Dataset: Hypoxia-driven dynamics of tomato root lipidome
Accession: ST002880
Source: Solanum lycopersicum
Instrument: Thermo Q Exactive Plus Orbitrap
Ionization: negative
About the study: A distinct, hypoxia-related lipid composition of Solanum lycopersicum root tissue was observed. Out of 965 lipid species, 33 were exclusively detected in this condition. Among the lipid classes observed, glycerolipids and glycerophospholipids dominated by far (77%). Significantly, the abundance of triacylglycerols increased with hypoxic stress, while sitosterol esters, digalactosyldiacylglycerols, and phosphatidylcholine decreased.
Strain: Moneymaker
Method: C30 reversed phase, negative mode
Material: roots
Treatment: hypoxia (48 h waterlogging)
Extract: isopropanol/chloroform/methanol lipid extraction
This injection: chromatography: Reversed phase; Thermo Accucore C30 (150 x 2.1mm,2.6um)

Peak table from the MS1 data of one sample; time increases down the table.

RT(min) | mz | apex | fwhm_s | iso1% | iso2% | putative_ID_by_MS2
28.87 | 249.9637 | 6.8e5 | 115 | - | - |
28.89 | 132.9222 | 8.8e5 | 16 | - | - |
29.14 | 197.9625 | 1.7e6 | 144 | 3 | - |
29.27 | 290.8657 | 5.6e5 | 534 | - | - |
29.52 | 113.9875 | 6.4e5 | 10 | - | - |
29.54 | 212.8491 | 6.3e5 | 344 | - | - |
29.65 | 113.9875 | 6.5e5 | 21 | - | - |
30.33 | 369.2184 | 1.0e7 | 592 | 24 | 4 | C22H29N2O3-
30.33 | 415.2240 | 9.4e5 | 589 | - | - |
30.38 | 299.9191 | 4.9e5 | 451 | - | - |
30.54 | 201.8014 | 5.7e5 | 123 | - | - |
30.57 | 195.8102 | 4.2e6 | 131 | - | - |
30.60 | 197.8073 | 5.3e6 | 133 | 3 | 49 |
30.62 | 179.8396 | 6.0e5 | 168 | - | - |
30.62 | 181.8367 | 5.7e5 | 164 | - | - |
31.00 | 273.8273 | 6.3e5 | 173 | - | - |
31.03 | 113.9875 | 7.6e5 | 66 | - | - |
31.16 | 275.8242 | 6.1e5 | 160 | - | - |
31.32 | 226.9781 | 3.7e6 | 612 | 5 | - |
31.35 | 113.9875 | 7.5e5 | 29 | - | - |
31.68 | 383.2593 | 9.9e5 | 621 | - | - | C25H35O3-
32.24 | 340.2364 | 1.1e6 | 597 | - | - |
33.22 | 100.9322 | 5.9e5 | 50 | - | - |
33.46 | 132.9222 | 8.2e5 | 65 | - | - |
33.49 | 113.9875 | 9.0e5 | 144 | - | - |
33.49 | 384.9354 | 5.4e5 | 423 | - | - |
33.65 | 339.2329 | 4.3e6 | 613 | - | - |
33.76 | 100.9322 | 6.4e5 | 256 | - | - |
34.03 | 112.9842 | 4.0e7 | 488 | - | - |
34.16 | 113.9875 | 9.2e5 | 41 | - | - |
34.19 | 132.9222 | 7.4e5 | 54 | - | - |
35.84 | 132.9222 | 6.5e5 | 31 | - | - |
36.71 | 132.9222 | 6.2e5 | 57 | - | - |
36.95 | 113.9875 | 9.9e5 | 131 | - | - |
37.63 | 437.2058 | 1.0e6 | 396 | - | - |
37.79 | 552.2022 | 6.4e5 | 381 | - | - |
38.19 | 113.9875 | 9.9e5 | 80 | - | - |
38.33 | 551.1987 | 2.2e6 | 388 | - | - |
38.33 | 231.9314 | 1.4e6 | 10 | - | - |
38.36 | 112.9842 | 4.4e7 | 260 | - | - |
